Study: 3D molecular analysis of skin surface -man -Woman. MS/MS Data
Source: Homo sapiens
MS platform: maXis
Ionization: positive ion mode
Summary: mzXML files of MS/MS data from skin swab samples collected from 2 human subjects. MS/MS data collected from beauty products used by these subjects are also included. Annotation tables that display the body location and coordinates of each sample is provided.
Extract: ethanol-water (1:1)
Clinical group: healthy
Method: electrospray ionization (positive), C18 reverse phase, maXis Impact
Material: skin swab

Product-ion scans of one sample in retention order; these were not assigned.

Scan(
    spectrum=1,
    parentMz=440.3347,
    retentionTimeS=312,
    x=[440.337, 392.183, 437.186, 401.217, 107.084, 306.146, 175.002, 268.008, 433.242, 179.078, 140.960, 380.254, 438.711, 381.952, 125.054, 225.101, 323.190, 437.264, 314.204, 285.030, 93.008, 381.194],
    int=[999, 271, 271, 258, 250, 233, 228, 224, 224, 220, 211, 207, 207, 198, 185, 185, 185, 185, 181, 177, 172, 172]
)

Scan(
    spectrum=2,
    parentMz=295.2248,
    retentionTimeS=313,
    x=[160.134, 161.132, 280.266, 221.120, 232.895, 277.219, 262.259, 208.083, 279.969, 293.198, 188.961, 279.231, 151.118, 211.129, 293.230, 159.139, 211.172, 276.831, 107.044, 277.182, 175.145, 231.176],
    int=[999, 661, 639, 411, 389, 389, 382, 330, 330, 330, 323, 323, 309, 309, 309, 301, 301, 294, 272, 272, 264, 264]
)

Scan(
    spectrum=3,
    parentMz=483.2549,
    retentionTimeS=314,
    x=[483.255, 312.102, 278.181, 462.306, 481.265, 307.265, 187.067, 149.133, 140.078, 135.002, 371.162, 446.263, 213.091, 313.098, 360.677, 206.044, 239.160, 134.965, 234.133, 277.225, 466.315, 473.724],
    int=[999, 99, 97, 89, 89, 86, 84, 82, 81, 77, 77, 76, 74, 73, 73, 71, 71, 69, 69, 69, 69, 69]
)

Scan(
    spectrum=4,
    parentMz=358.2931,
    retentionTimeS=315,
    x=[358.297, 268.265, 314.215, 271.149, 166.851, 341.195, 133.873, 224.131, 83.875, 84.922, 275.205, 281.243, 228.070, 279.886, 299.228, 311.308, 208.095, 91.054, 252.012, 305.127, 319.220, 202.851],
    int=[999, 456, 282, 271, 266, 266, 261, 256, 236, 236, 236, 230, 225, 225, 215, 200, 195, 179, 174, 174, 174, 164]
)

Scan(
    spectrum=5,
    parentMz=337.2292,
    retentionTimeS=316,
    x=[183.087, 335.212, 291.135, 254.178, 125.092, 131.000, 197.196, 278.224, 335.181, 319.234, 245.006, 305.123, 151.089, 293.786, 200.979, 243.206, 264.164, 215.150, 305.169, 271.926, 182.022, 249.142],
    int=[999, 942, 914, 843, 757, 728, 714, 714, 671, 657, 628, 628, 600, 585, 571, 557, 543, 528, 528, 514, 485, 485]
)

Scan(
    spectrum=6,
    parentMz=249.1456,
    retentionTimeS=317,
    x=[249.149, 214.154, 121.992, 105.071, 152.010, 245.094, 186.108, 210.089, 232.079, 149.097, 231.079, 205.145, 205.048, 176.076, 123.999, 247.204, 159.039, 247.076],
    int=[999, 466, 322, 305, 294, 294, 283, 278, 255, 250, 250, 244, 228, 200, 178, 178, 166, 133]
)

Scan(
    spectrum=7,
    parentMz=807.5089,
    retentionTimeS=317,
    x=[393.310, 394.309, 335.300, 437.191, 268.262, 438.200, 290.238, 683.291, 126.050, 182.985, 763.847, 641.806, 298.104, 425.251, 323.186, 125.098, 395.328, 619.357, 716.316, 336.104, 336.296, 330.074],
    int=[999, 225, 154, 142, 139, 96, 87, 65, 64, 62, 61, 60, 57, 55, 54, 53, 53, 51, 51, 50, 50, 49]
)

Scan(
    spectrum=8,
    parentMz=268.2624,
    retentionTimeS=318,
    x=[268.265, 250.250, 160.047, 215.182, 130.028, 237.096, 227.083, 257.163, 238.250, 233.050, 239.255, 182.054, 221.028, 169.051, 194.126, 236.086, 118.141, 266.140, 225.184, 173.091, 265.304, 111.110],
    int=[999, 98, 84, 77, 75, 72, 71, 71, 69, 68, 68, 66, 65, 62, 58, 56, 55, 55, 53, 52, 46, 45]
)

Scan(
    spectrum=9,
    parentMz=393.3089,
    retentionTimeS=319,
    x=[393.308, 156.077, 268.262, 149.023, 391.230, 358.172, 158.077, 163.073, 259.139, 348.197, 352.201, 261.042, 267.198, 358.236, 94.871, 380.301, 98.036, 105.069, 113.072, 164.040, 110.072, 290.243],
    int=[999, 162, 126, 97, 92, 84, 78, 76, 76, 76, 76, 75, 73, 72, 70, 70, 67, 67, 67, 67, 65, 65]
)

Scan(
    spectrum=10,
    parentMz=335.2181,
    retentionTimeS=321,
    x=[335.220, 237.114, 125.098, 146.925, 206.093, 250.154, 263.040, 275.201, 241.078, 109.965, 333.329, 286.925, 121.143, 318.239, 319.195, 333.169, 239.126, 244.997, 316.300, 244.097, 217.090, 153.126],
    int=[999, 151, 136, 136, 136, 130, 130, 130, 120, 115, 115, 107, 104, 104, 104, 99, 97, 97, 97, 91, 86, 81]
)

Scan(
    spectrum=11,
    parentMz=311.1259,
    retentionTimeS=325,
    x=[311.127, 268.264, 142.937, 249.161, 269.264, 123.116, 109.097, 179.104, 247.204, 271.260, 133.103, 135.043, 175.150, 293.230, 161.096, 193.128, 193.198, 210.946, 207.076, 273.190, 309.207, 245.180],
    int=[999, 748, 326, 240, 217, 206, 202, 191, 191, 180, 176, 172, 172, 172, 165, 165, 161, 161, 157, 153, 153, 146]
)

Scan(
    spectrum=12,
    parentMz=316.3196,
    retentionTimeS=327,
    x=[316.320, 301.225, 111.076, 150.061, 121.099, 219.174, 314.330, 105.884, 137.095, 269.274, 271.207, 263.232, 295.737, 301.304, 211.143, 91.052, 302.223, 281.243, 245.202, 278.964, 255.172, 179.184],
    int=[999, 144, 91, 88, 84, 77, 74, 72, 72, 72, 72, 70, 70, 70, 69, 67, 67, 62, 57, 57, 52, 34]
)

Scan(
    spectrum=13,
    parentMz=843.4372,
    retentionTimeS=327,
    x=[311.126, 312.130, 313.120, 417.207, 142.936, 577.288, 157.080, 137.095, 267.116, 669.485, 211.134, 329.138, 344.792, 517.347, 519.282, 349.192, 139.114, 175.113, 310.262, 643.404, 785.382, 311.360],
    int=[999, 272, 161, 101, 97, 96, 92, 88, 88, 88, 86, 84, 84, 84, 84, 82, 81, 79, 79, 79, 77, 75]
)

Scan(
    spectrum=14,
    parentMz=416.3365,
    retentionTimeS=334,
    x=[416.336, 405.030, 183.060, 143.088, 144.102, 339.260, 91.054, 145.060, 295.227, 264.928, 338.220, 375.201, 229.090, 249.111, 377.179, 367.170, 209.121, 227.133, 205.125, 276.831, 309.261, 414.813],
    int=[999, 71, 68, 65, 63, 62, 61, 61, 60, 53, 53, 53, 51, 51, 51, 50, 49, 48, 47, 47, 47, 47]
)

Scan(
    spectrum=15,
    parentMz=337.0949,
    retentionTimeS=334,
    x=[335.217, 279.104, 232.094, 111.056, 145.126, 226.126, 221.153, 230.043, 331.896, 155.078, 293.217, 189.065, 193.113, 310.771, 318.289, 165.089, 324.928, 333.304, 327.256, 334.879, 318.872, 279.274],
    int=[999, 848, 711, 696, 651, 651, 621, 621, 621, 575, 575, 560, 514, 514, 500, 469, 454, 454, 439, 439, 378, 363]
)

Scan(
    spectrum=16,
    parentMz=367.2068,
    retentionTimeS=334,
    x=[367.207, 151.082, 122.984, 196.102, 365.135, 331.233, 351.293, 192.883, 168.061, 237.154, 311.132, 306.195, 323.222, 298.874, 261.178, 305.176, 228.229, 324.132, 365.226, 350.228, 209.043, 209.147],
    int=[999, 249, 198, 194, 194, 185, 181, 173, 164, 164, 164, 152, 148, 143, 139, 139, 135, 135, 135, 126, 114, 105]
)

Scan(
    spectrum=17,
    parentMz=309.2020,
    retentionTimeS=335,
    x=[175.063, 142.939, 299.132, 221.100, 151.077, 179.062, 307.145, 245.187, 224.003, 121.060, 266.915, 309.206, 195.145, 181.153, 293.179, 293.210, 117.908, 263.156, 281.176, 273.191, 293.247, 229.946],
    int=[999, 966, 966, 870, 854, 822, 822, 773, 725, 644, 644, 644, 628, 612, 596, 580, 564, 532, 532, 483, 483, 290]
)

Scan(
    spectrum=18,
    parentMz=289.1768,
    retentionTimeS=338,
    x=[289.178, 159.087, 217.201, 174.087, 243.097, 131.003, 160.140, 240.090, 258.147, 124.989, 146.115, 123.085, 128.101, 255.041, 273.237, 270.209, 271.112, 162.060, 253.233, 287.184, 183.044, 185.912],
    int=[999, 546, 521, 452, 444, 427, 410, 384, 384, 376, 359, 350, 341, 341, 341, 333, 333, 299, 248, 222, 205, 154]
)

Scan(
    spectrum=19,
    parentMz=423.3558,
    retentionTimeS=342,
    x=[320.294, 423.358, 321.296, 303.998, 279.167, 108.087, 379.203, 123.114, 413.731, 414.120, 322.298, 406.160, 222.184, 188.119, 403.253, 421.261, 217.160, 135.073, 319.874, 347.247, 365.163, 111.117],
    int=[999, 408, 139, 116, 113, 102, 96, 94, 94, 94, 90, 89, 85, 83, 79, 78, 76, 72, 72, 72, 72, 66]
)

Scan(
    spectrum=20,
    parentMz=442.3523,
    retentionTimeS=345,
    x=[442.354, 435.361, 229.105, 192.085, 291.202, 365.223, 386.219, 97.104, 307.192, 111.087, 305.182, 359.178, 275.121, 397.157, 403.821, 227.064, 270.173, 350.168, 402.186, 143.102, 439.273, 326.145],
    int=[999, 342, 325, 303, 297, 297, 297, 291, 268, 263, 263, 263, 251, 245, 245, 234, 234, 234, 234, 228, 228, 223]
)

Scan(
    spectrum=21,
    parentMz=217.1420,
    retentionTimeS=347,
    x=[165.102, 215.054, 125.097, 176.097, 199.136, 153.094, 109.099],
    int=[999, 908, 878, 636, 621, 605, 500]
)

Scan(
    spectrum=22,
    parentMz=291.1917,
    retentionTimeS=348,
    x=[291.192, 160.131, 267.093, 113.095, 264.200, 222.128, 133.098, 141.100, 115.087, 147.116, 246.179, 271.126, 289.118, 238.228, 187.119, 110.151, 229.005, 150.036, 151.145, 277.842],
    int=[999, 617, 278, 230, 230, 221, 217, 204, 191, 187, 187, 187, 182, 174, 152, 143, 130, 126, 126, 65]
)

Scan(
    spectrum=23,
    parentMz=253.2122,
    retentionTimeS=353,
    x=[237.219, 219.209, 177.165, 153.131, 107.096, 151.148, 253.209, 137.133, 139.119, 251.163, 121.099, 125.094, 89.039, 123.076, 133.105, 155.093, 161.132, 218.209, 179.136, 171.140, 195.161, 149.132],
    int=[999, 922, 670, 659, 648, 615, 593, 571, 549, 527, 516, 516, 494, 483, 483, 483, 483, 483, 461, 450, 428, 417]
)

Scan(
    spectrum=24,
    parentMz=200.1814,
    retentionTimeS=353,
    x=[200.184, 181.156, 180.126, 164.157, 163.172, 139.107, 158.960, 152.954, 107.081, 128.947, 142.116, 99.077],
    int=[999, 819, 310, 240, 235, 220, 220, 195, 185, 180, 170, 145]
)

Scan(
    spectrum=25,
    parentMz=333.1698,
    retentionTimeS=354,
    x=[253.214, 331.191, 254.217, 175.044, 313.178, 290.160, 295.254, 237.234, 176.157, 293.213, 323.769, 195.039, 279.244, 206.112, 309.782, 96.005, 256.209, 111.135, 196.119, 234.114, 275.250, 313.252],
    int=[999, 577, 397, 222, 218, 209, 201, 196, 175, 171, 171, 166, 166, 158, 149, 145, 132, 124, 124, 124, 120, 115]
)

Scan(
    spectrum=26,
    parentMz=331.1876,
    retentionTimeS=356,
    x=[331.187, 253.214, 159.117, 181.156, 254.222, 289.141, 295.268, 284.144, 329.311, 171.106, 219.211, 303.086, 237.019, 250.980, 289.165, 307.216, 230.033, 278.214, 131.096, 285.202, 97.943, 132.087],
    int=[999, 911, 151, 149, 147, 135, 119, 116, 114, 107, 107, 107, 105, 105, 105, 102, 100, 100, 95, 95, 93, 93]
)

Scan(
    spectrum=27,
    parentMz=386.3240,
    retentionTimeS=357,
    x=[386.327, 327.070, 349.135, 122.061, 327.242, 344.127, 195.128, 349.245, 321.161, 326.145, 243.162, 295.231, 234.191, 328.085, 153.072, 225.154, 341.195, 376.221, 384.289, 299.107, 137.102, 367.150],
    int=[999, 151, 121, 113, 88, 85, 83, 82, 80, 80, 76, 76, 75, 75, 73, 73, 71, 71, 68, 64, 62, 62]
)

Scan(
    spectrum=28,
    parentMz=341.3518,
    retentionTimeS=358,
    x=[341.353, 106.049, 314.176, 263.221, 111.991, 254.152, 277.232, 126.129, 142.938, 289.900, 320.298, 325.283, 191.096, 172.136, 240.240, 298.303, 339.252, 296.293, 213.019, 247.267, 251.204, 307.234],
    int=[999, 193, 144, 122, 120, 117, 115, 107, 107, 107, 105, 105, 100, 98, 95, 93, 93, 90, 88, 88, 83, 83]
)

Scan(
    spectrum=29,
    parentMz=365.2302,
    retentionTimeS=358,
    x=[365.229, 363.251, 363.179, 287.226, 278.134, 149.017, 327.184, 329.247, 287.202, 221.070, 329.218, 349.244, 349.132, 325.136, 345.258, 190.131, 125.096, 348.981, 223.143, 290.032, 251.128, 253.214],
    int=[999, 205, 142, 120, 110, 108, 106, 100, 95, 87, 87, 87, 85, 79, 77, 75, 73, 71, 67, 59, 57, 57]
)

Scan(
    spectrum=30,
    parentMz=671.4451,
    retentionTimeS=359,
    x=[671.446, 669.395, 368.880, 221.162, 668.066, 669.375, 605.302, 121.067, 173.096, 355.150, 494.320, 525.529, 144.073, 206.158, 228.202, 633.443, 477.087, 208.080, 367.238, 403.205, 668.406, 307.188],
    int=[999, 549, 540, 513, 504, 477, 441, 432, 432, 432, 423, 423, 414, 414, 414, 414, 405, 387, 387, 387, 387, 378]
)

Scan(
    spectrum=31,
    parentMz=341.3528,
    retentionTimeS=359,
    x=[341.350, 296.297, 339.184, 256.143, 279.211, 106.048, 201.112, 228.229, 233.190, 105.032, 279.186, 282.968, 139.001, 280.203, 283.226, 239.237, 301.145, 280.056, 109.105, 162.139, 214.072, 240.239],
    int=[999, 293, 208, 197, 182, 175, 175, 175, 175, 163, 160, 160, 152, 149, 141, 137, 137, 130, 126, 123, 123, 123]
)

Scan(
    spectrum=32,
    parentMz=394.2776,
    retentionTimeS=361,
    x=[355.152, 392.251, 219.124, 147.118, 291.189, 392.201, 372.217, 147.041, 93.069, 136.111, 225.146, 325.250, 335.280, 117.086, 177.149, 190.082, 273.273, 336.159, 135.115, 356.156, 203.177, 274.271],
    int=[999, 968, 645, 572, 572, 562, 531, 489, 479, 479, 479, 479, 479, 468, 468, 458, 458, 458, 448, 448, 437, 437]
)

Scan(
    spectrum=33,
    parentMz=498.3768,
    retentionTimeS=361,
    x=[498.377, 236.146, 496.339, 495.323, 237.152, 243.134, 291.192, 297.248, 305.134, 311.192, 495.289, 302.186, 496.293, 463.308, 493.745, 248.122, 486.220, 407.103, 446.915, 459.144, 162.113, 170.119],
    int=[999, 661, 366, 327, 219, 205, 195, 174, 174, 174, 174, 171, 171, 167, 164, 160, 160, 157, 157, 157, 153, 153]
)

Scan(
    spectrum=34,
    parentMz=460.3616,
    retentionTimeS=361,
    x=[460.366, 412.207, 289.053, 177.107, 205.125, 176.155, 267.136, 138.947, 437.220, 418.205, 144.104, 344.301, 403.213, 424.295, 458.302, 332.062, 401.269, 209.176, 457.274, 219.112, 239.092, 355.150],
    int=[999, 350, 322, 311, 305, 283, 283, 244, 239, 233, 228, 222, 222, 222, 222, 211, 205, 200, 200, 194, 194, 194]
)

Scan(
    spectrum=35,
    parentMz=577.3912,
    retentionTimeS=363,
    x=[575.369, 529.276, 157.095, 365.231, 517.212, 569.286, 415.320, 504.715, 575.325, 355.274, 183.176, 322.267, 83.104, 553.644, 360.806, 156.054, 241.947, 293.217, 294.257, 167.110, 561.332, 537.490],
    int=[999, 860, 819, 791, 791, 736, 694, 694, 694, 680, 666, 666, 652, 652, 597, 583, 583, 583, 583, 569, 569, 555]
)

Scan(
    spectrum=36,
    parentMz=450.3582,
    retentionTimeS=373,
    x=[450.355, 205.031, 188.100, 332.229, 293.223, 341.261, 121.121, 123.107, 293.179, 131.087, 373.324, 329.171, 389.229, 245.075, 433.295, 373.211, 326.105, 372.324, 395.283, 320.191, 123.079, 421.223],
    int=[999, 479, 471, 456, 439, 415, 400, 392, 392, 383, 368, 344, 344, 336, 336, 328, 320, 320, 320, 312, 304, 304]
)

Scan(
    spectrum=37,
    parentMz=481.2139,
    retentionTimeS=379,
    x=[481.212, 401.257, 223.140, 226.157, 456.198, 161.094, 342.276, 126.091, 115.074, 154.083, 399.242, 134.096, 209.011, 273.168, 417.269, 225.147, 341.269, 402.273, 265.126, 243.163, 269.176, 113.059],
    int=[999, 604, 496, 434, 418, 410, 395, 387, 380, 380, 356, 349, 349, 349, 349, 341, 333, 333, 325, 318, 318, 310]
)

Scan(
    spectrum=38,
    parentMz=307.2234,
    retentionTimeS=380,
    x=[307.221, 251.238, 162.103, 305.203, 196.083, 305.300, 135.112, 290.127, 111.074, 305.227, 291.253, 305.154, 277.872, 279.909, 283.866, 280.269],
    int=[999, 101, 94, 94, 88, 83, 77, 77, 75, 72, 70, 59, 57, 57, 44, 31]
)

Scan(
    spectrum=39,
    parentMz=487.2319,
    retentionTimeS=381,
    x=[487.230, 407.338, 485.189, 239.155, 485.327, 460.185, 133.084, 307.224, 468.333, 407.806, 245.121, 229.168, 263.204, 368.284, 370.207, 150.010, 178.894, 299.273, 361.225, 257.252, 307.837, 472.338],
    int=[999, 281, 85, 84, 82, 75, 74, 72, 71, 68, 66, 64, 60, 59, 59, 55, 55, 55, 55, 54, 54, 53]
)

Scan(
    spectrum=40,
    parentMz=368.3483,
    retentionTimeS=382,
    x=[366.142, 366.319, 366.274, 158.936, 327.196, 345.219, 153.020, 171.015, 121.942, 328.218, 334.140, 289.131, 326.170, 307.230, 333.133, 195.044, 365.132, 352.234, 121.097, 248.025, 315.299, 336.206],
    int=[999, 712, 595, 397, 363, 363, 342, 335, 322, 322, 322, 308, 308, 301, 281, 267, 267, 253, 246, 246, 239, 239]
)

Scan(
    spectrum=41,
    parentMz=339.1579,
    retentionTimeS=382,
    x=[339.158, 337.228, 324.327, 320.085, 225.077, 265.259, 251.194, 337.112, 275.194, 213.774, 163.073, 307.293, 292.287, 142.936, 245.003, 273.151, 150.134, 294.315, 255.111, 291.192, 284.718, 245.227],
    int=[999, 212, 200, 147, 133, 130, 127, 127, 116, 113, 110, 110, 107, 104, 99, 99, 96, 93, 87, 76, 73, 71]
)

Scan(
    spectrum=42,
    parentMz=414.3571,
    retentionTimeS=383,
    x=[414.355, 333.143, 369.163, 297.282, 314.744, 304.908, 356.295, 109.097, 173.133, 234.002, 151.111, 350.337, 117.055, 154.932, 355.255, 371.165, 412.388, 149.097, 133.098, 205.861, 376.232, 396.210],
    int=[999, 210, 185, 140, 140, 116, 116, 114, 114, 114, 112, 109, 107, 107, 107, 105, 105, 100, 96, 94, 94, 89]
)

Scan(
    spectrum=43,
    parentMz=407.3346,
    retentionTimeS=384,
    x=[326.163, 389.229, 206.004, 280.149, 340.177, 341.151, 115.083, 279.923, 405.182, 306.223, 360.696, 197.126, 133.082, 219.941, 257.243, 286.167, 239.153, 285.128, 324.149, 347.325, 405.142, 405.302],
    int=[999, 963, 908, 872, 854, 854, 817, 799, 799, 745, 745, 727, 708, 708, 690, 672, 654, 654, 618, 618, 618, 618]
)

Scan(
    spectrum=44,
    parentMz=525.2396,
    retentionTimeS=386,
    x=[525.238, 226.155, 339.146, 223.134, 225.147, 261.177, 455.255, 242.145, 523.362, 82.964, 319.237, 407.251, 509.303, 231.094, 491.761, 522.313, 225.181, 402.051, 438.731, 468.152, 507.374, 187.026],
    int=[999, 163, 152, 148, 148, 147, 105, 100, 98, 96, 94, 94, 90, 89, 89, 89, 87, 87, 87, 87, 87, 83]
)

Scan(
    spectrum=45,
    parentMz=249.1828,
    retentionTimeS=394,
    x=[249.180, 128.065, 224.211, 231.161, 128.983, 177.979, 137.135, 241.087, 243.199, 134.999, 159.999],
    int=[999, 229, 225, 225, 220, 163, 158, 158, 86, 76, 72]
)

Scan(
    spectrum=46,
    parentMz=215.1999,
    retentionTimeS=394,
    x=[186.132, 213.144, 112.024, 197.988, 144.078, 128.981, 170.087],
    int=[999, 999, 898, 711, 660, 169, 169]
)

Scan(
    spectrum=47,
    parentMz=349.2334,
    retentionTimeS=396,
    x=[349.235, 135.029, 231.082, 347.132, 347.196, 193.118, 193.165, 347.343, 209.150, 347.221, 207.143, 159.031, 268.093, 213.129, 289.138, 96.048, 307.010],
    int=[999, 162, 157, 140, 131, 128, 128, 122, 120, 117, 100, 97, 97, 94, 94, 88, 85]
)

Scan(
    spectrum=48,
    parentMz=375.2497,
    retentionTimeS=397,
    x=[375.253, 330.208, 238.244, 227.211, 325.204, 373.101, 332.200, 351.223, 249.170, 256.895, 203.180, 343.279, 234.730, 289.270, 305.207, 355.225, 373.274, 161.129, 184.004, 373.216, 373.743, 329.890],
    int=[999, 131, 80, 74, 68, 66, 63, 63, 60, 58, 57, 57, 55, 54, 52, 52, 52, 51, 51, 46, 44, 33]
)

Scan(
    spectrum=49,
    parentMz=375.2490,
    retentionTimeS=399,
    x=[375.248, 291.179, 341.184, 355.675, 364.190, 282.024, 226.168, 283.986, 300.103, 315.119, 265.145, 284.161, 312.190, 373.135, 333.148, 373.093, 209.040, 257.153, 330.219, 369.810, 355.322, 373.261],
    int=[999, 140, 135, 130, 128, 118, 110, 110, 110, 110, 108, 105, 103, 103, 95, 95, 93, 93, 93, 93, 85, 85]
)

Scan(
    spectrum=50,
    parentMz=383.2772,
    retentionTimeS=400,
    x=[383.277, 381.261, 325.182, 381.314, 272.163, 364.254, 231.161, 95.082, 108.993, 182.966, 265.142, 291.165, 323.233, 368.188, 115.883, 120.063, 121.101, 161.094, 239.132, 322.246, 163.022, 321.255],
    int=[999, 171, 113, 96, 94, 91, 90, 88, 80, 77, 77, 77, 75, 75, 74, 74, 74, 72, 72, 72, 71, 71]
)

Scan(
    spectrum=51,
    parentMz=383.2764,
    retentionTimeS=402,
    x=[383.279, 321.235, 381.315, 221.046, 153.028, 298.124, 299.152, 135.001, 325.183, 244.159, 351.226, 364.299, 323.243, 292.168, 321.275, 176.932, 173.078, 287.178, 305.241, 349.271, 145.102, 322.250],
    int=[999, 848, 325, 247, 234, 234, 234, 225, 220, 215, 215, 215, 211, 202, 202, 197, 192, 188, 188, 188, 183, 183]
)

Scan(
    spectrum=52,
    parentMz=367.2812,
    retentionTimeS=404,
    x=[367.281, 365.136, 329.196, 324.332, 140.069, 365.255, 238.154, 365.170, 308.183, 320.195, 178.987, 277.113, 311.202, 276.272, 111.041, 176.990, 305.248, 364.794, 298.127, 220.227, 308.225, 130.098],
    int=[999, 105, 88, 83, 74, 74, 66, 61, 59, 59, 58, 57, 57, 56, 54, 54, 54, 54, 53, 52, 52, 48]
)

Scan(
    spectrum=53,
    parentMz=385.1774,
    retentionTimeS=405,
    x=[383.182, 385.180, 306.958, 289.696, 342.221, 368.341, 343.150, 181.089, 383.287, 319.230, 353.685, 383.128, 130.053, 322.285, 207.045, 270.860, 271.151, 187.138, 329.164, 365.136, 383.256, 250.851],
    int=[999, 512, 119, 107, 99, 89, 87, 85, 85, 83, 83, 83, 75, 75, 70, 70, 70, 68, 64, 64, 64, 62]
)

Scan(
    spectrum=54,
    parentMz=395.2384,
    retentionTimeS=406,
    x=[395.239, 322.117, 290.184, 279.177, 155.105, 221.043, 353.165, 261.103, 282.262, 358.285, 284.131, 354.194, 362.903, 357.201, 377.175, 377.291, 393.261, 355.135, 393.303, 323.243, 351.219, 371.772],
    int=[999, 157, 155, 149, 116, 116, 116, 113, 113, 113, 111, 108, 106, 103, 103, 103, 103, 100, 98, 88, 85, 80]
)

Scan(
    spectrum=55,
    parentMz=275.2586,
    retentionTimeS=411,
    x=[273.174, 255.127, 95.086, 215.171, 193.976, 244.144, 91.052, 259.209, 273.105, 167.131, 193.129, 257.195, 273.141, 214.229, 260.059, 257.239, 193.237],
    int=[999, 850, 796, 634, 621, 567, 553, 540, 526, 513, 472, 472, 419, 324, 202, 175, 162]
)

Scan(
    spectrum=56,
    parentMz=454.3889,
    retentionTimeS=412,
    x=[454.387, 146.096, 180.968, 253.113, 452.327, 134.087, 452.359, 407.681, 183.896, 134.025, 265.048, 434.266, 258.166, 409.331, 300.238, 336.177, 163.149, 341.272, 434.328, 451.284, 144.092, 284.023],
    int=[999, 72, 58, 55, 52, 51, 51, 50, 49, 46, 46, 46, 45, 45, 44, 43, 42, 42, 42, 42, 41, 41]
)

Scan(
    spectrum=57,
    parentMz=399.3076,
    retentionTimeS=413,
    x=[399.309, 397.281, 295.149, 230.130, 173.080, 355.248, 217.187, 269.065, 312.299, 366.232, 281.190, 347.325, 319.287, 149.136, 258.115, 397.196, 128.959, 186.070, 219.136, 115.953, 211.169, 309.229],
    int=[999, 169, 161, 158, 149, 146, 140, 140, 140, 140, 129, 129, 126, 123, 120, 120, 108, 105, 105, 102, 102, 102]
)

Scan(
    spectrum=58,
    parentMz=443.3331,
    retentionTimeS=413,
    x=[443.334, 441.385, 262.140, 118.904, 388.903, 221.144, 321.186, 139.051, 284.154, 283.179, 271.175, 405.130, 145.102, 281.293, 326.242, 290.174, 328.381, 440.380, 232.130, 273.059, 371.200, 324.042],
    int=[999, 179, 176, 167, 165, 162, 162, 159, 144, 139, 133, 133, 127, 124, 115, 113, 113, 113, 110, 107, 104, 101]
)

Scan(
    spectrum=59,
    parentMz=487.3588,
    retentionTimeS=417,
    x=[487.360, 210.127, 240.109, 188.097, 485.271, 289.161, 361.698, 399.954, 163.149, 317.072, 338.234, 353.281, 400.221, 252.148, 358.763, 141.187, 373.089, 395.739, 254.213, 297.176, 255.204, 299.200],
    int=[999, 130, 124, 122, 116, 109, 109, 107, 105, 101, 101, 101, 99, 97, 97, 95, 95, 95, 93, 93, 91, 91]
)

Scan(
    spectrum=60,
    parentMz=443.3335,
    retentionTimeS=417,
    x=[443.334, 441.253, 354.692, 441.768, 213.146, 198.103, 188.972, 351.189, 359.186, 427.350, 139.114, 276.199, 339.993, 411.161, 194.128, 294.219, 440.388, 441.349, 384.325, 441.290, 441.389, 203.135],
    int=[999, 93, 90, 66, 62, 61, 59, 56, 55, 52, 50, 50, 50, 49, 48, 47, 47, 47, 45, 45, 45, 43]
)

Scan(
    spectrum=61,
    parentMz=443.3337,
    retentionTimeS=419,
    x=[443.332, 334.187, 161.033, 229.032, 397.193, 309.229, 383.186, 257.153, 349.684, 404.204, 137.133, 172.108, 223.214, 425.380, 289.144, 319.188, 343.223, 441.242, 261.065, 363.305, 440.338, 291.267],
    int=[999, 99, 86, 77, 77, 71, 71, 69, 69, 69, 68, 68, 68, 68, 67, 65, 65, 65, 64, 64, 64, 62]
)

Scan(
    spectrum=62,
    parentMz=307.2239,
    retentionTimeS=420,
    x=[307.226, 305.154, 248.034, 244.984, 108.974, 111.079, 263.208, 94.966, 181.059, 203.098, 291.148, 217.190, 303.107, 107.098, 305.200, 167.062, 303.772, 305.224],
    int=[999, 157, 137, 129, 124, 117, 117, 107, 104, 101, 99, 94, 94, 84, 71, 61, 58, 51]
)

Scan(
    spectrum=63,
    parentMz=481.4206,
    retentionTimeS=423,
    x=[427.219, 241.218, 344.781, 439.161, 185.150, 160.972, 479.289, 183.028, 242.238, 269.176, 301.218, 149.129, 277.159, 287.202, 411.314, 479.338, 441.295, 363.252, 364.186, 222.122, 405.246, 167.110],
    int=[999, 865, 852, 826, 812, 759, 759, 719, 719, 719, 719, 666, 653, 653, 653, 653, 639, 626, 626, 612, 599, 586]
)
